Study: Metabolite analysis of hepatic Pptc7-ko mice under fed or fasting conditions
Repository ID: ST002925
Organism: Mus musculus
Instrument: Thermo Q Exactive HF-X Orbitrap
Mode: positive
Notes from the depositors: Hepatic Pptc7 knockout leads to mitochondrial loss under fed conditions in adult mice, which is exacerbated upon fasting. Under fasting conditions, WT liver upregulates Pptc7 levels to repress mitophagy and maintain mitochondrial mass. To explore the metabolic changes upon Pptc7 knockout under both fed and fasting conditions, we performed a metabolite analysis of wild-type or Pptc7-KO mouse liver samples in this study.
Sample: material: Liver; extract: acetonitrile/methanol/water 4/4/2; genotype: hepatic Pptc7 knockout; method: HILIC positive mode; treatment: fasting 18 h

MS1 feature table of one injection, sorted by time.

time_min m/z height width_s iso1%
11.61 386.0465 6.3e6 4 12
11.61 727.1224 5.6e6 3 24
11.62 277.1392 5.8e6 6 11
11.63 144.1018 3.4e7 6 7
11.66 306.1542 1.5e8 6 14
11.67 258.1099 9.7e8 5 9
11.67 280.0915 3.7e7 4 9
11.67 104.1073 2.5e7 9 5
11.67 515.2124 1.0e7 3 19
11.68 336.0867 2.1e7 5 9
11.68 304.1749 1.1e7 5 17
11.75 229.1544 1.4e7 8 11
11.78 261.1443 5.0e8 4 12
11.78 357.2126 4.7e6 12 20
11.79 464.0807 4.9e6 4 17
11.81 489.1139 2.0e7 4 16
11.81 669.0780 6.3e6 5 29
11.82 156.0766 2.0e7 5 7
11.84 613.1585 9.4e7 5 26
11.84 744.0816 1.2e7 4 24
11.84 651.1142 9.9e6 4 27
11.84 234.1081 7.2e6 4 9
11.84 635.1403 4.5e6 5 26
11.91 174.8957 7.7e6 14 -
11.96 296.0655 9.0e6 4 9
11.96 212.8515 6.6e6 11 -
11.98 94.9300 9.5e6 13 -
12.00 234.9169 1.2e8 8 5
12.00 332.8935 8.1e7 8 7
12.00 430.8705 1.6e7 7 9
12.00 528.8476 1.6e7 6 11
12.00 626.8242 8.5e6 6 13
12.01 176.8750 1.9e7 11 -
12.02 136.9401 2.0e8 11 2
12.04 79.9902 2.2e7 15 3
12.06 414.8964 1.2e7 5 9
12.06 512.8736 7.9e6 6 11
12.06 610.8502 4.4e6 6 12
12.07 316.9197 4.2e7 5 6
12.08 218.9429 4.8e7 6 4
12.08 398.9227 9.8e6 4 8
12.08 496.8996 6.5e6 4 12
12.08 214.0836 5.2e6 5 8
12.08 701.4085 4.6e6 16 48
12.09 105.0426 4.7e6 2 -
12.10 160.9011 7.2e6 7 1
12.10 480.9258 5.1e6 5 12
12.11 300.9458 2.8e7 7 7
12.12 382.9487 8.6e6 7 -
12.14 120.9663 1.8e7 11 3
12.15 464.9518 5.4e6 7 12
12.16 202.9690 3.5e7 9 5
12.17 284.9718 4.7e7 7 7
12.17 366.9748 1.4e7 6 9
12.17 448.9778 1.0e7 6 11
12.17 144.9272 7.0e6 12 -
12.17 530.9809 6.1e6 6 14
12.18 268.9979 7.7e7 6 7
12.18 351.0008 1.8e7 6 9
12.18 433.0039 1.4e7 6 11
12.18 515.0070 8.2e6 6 15
12.19 186.9951 7.3e7 7 5
12.19 146.0186 3.6e7 8 5
12.19 105.0426 1.2e7 11 4
12.20 104.9926 7.5e7 8 2
12.20 128.9534 9.1e6 8 1
12.20 226.9874 4.7e6 7 5
12.23 146.1173 8.3e6 15 7
12.47 84.9117 9.1e6 12 -
12.54 227.1133 3.1e7 6 9
12.55 160.1330 9.0e8 12 9
12.66 314.0741 1.0e7 5 8
12.67 241.1291 5.9e7 6 11
12.90 142.0262 2.6e7 5 2
13.61 156.0766 1.3e7 116 7
13.91 233.1492 4.5e6 5 10
14.29 184.0731 4.9e7 7 6
14.29 206.0549 9.9e6 6 5
14.70 399.1438 9.7e6 18 17
15.04 131.1178 6.0e6 20 6
15.80 203.1499 1.1e7 13 8
16.21 203.1500 1.5e7 13 9
16.78 175.1187 1.5e7 10 6
17.13 191.1387 5.8e6 9 9
17.31 147.1126 2.1e7 9 7
17.32 133.0971 2.0e7 10 6
17.32 130.0862 6.9e6 9 7
17.33 116.0707 1.4e7 10 6
18.09 161.1282 8.4e6 12 8
18.68 246.1809 6.0e7 11 12
19.98 138.0579 7.2e6 421 -
20.56 189.1594 8.4e6 24 10
21.19 304.2992 1.6e7 10 23
21.23 663.4525 2.0e7 17 46
21.23 685.4343 7.6e6 17 46
21.23 708.5101 4.9e6 16 47
22.00 304.2992 1.3e7 16 22
22.03 663.4525 3.9e7 66 45
22.03 680.4789 4.8e6 66 46
22.18 105.0426 2.2e7 57 5
22.18 104.9925 5.8e6 45 2
22.27 685.4343 8.2e6 66 -
22.29 79.9902 4.5e6 55 3
22.47 104.9925 4.5e6 11 -
22.49 114.0663 2.0e7 52 5
22.59 136.0616 6.8e6 54 7
22.83 104.9925 6.1e6 30 -
22.83 148.9931 4.5e6 58 -
22.99 107.9670 4.6e6 58 -
23.01 85.0765 3.0e7 2 -
23.01 110.0714 5.3e6 12 -
23.03 98.0716 1.6e8 9 5
23.03 83.0608 3.4e7 8 5
23.03 113.0710 2.6e7 5 5
23.04 99.0555 2.4e7 8 5
23.04 140.0816 1.0e7 32 7
23.04 95.0607 6.4e6 11 7
23.05 125.0708 5.6e6 6 7
23.05 122.0713 5.4e6 12 -
23.09 176.1053 3.2e7 13 11
23.09 202.1083 6.1e6 25 -
23.13 81.0452 8.3e7 17 5
23.13 96.0685 4.9e6 11 -
23.21 107.0606 2.6e7 16 7
23.21 167.0924 1.7e7 17 -
23.21 68.0500 6.9e6 33 6
23.21 124.0507 5.7e6 15 -
23.23 163.0975 1.6e7 24 10
23.28 67.0296 9.4e6 8 -
23.29 135.0789 2.3e7 34 8
23.29 179.0923 1.6e7 26 9
23.29 166.1084 1.2e7 19 9
23.29 124.0870 7.0e8 10 -
23.32 149.0944 5.8e6 20 -
23.35 125.0840 8.1e6 27 -
23.36 137.0945 1.2e7 39 8
23.39 67.0296 6.8e6 9 5
23.41 83.0608 5.9e6 7 -
23.41 98.0478 5.1e6 25 -
23.46 99.0556 6.4e6 7 -
23.51 67.0296 7.4e6 6 -
23.52 140.0577 5.4e6 23 -
23.54 83.0608 5.8e6 8 -
23.61 67.0296 7.5e6 9 -
23.66 125.0840 4.5e6 7 -
23.70 83.0608 5.4e6 5 -
23.75 99.0556 4.5e6 13 -
23.77 67.0296 6.8e6 8 -
23.91 67.0296 5.5e6 4 -
24.03 67.0296 7.4e6 11 -
24.04 83.0608 5.0e6 6 5
24.06 99.0556 5.3e6 7 -
24.26 98.0478 4.4e6 15 -
24.44 98.0478 4.7e6 5 -
24.49 98.0478 4.4e6 3 -
24.62 67.0296 8.2e6 37 -
24.80 125.0840 4.4e6 16 -
24.83 67.0296 7.6e6 15 -
24.89 137.0945 6.8e6 16 -
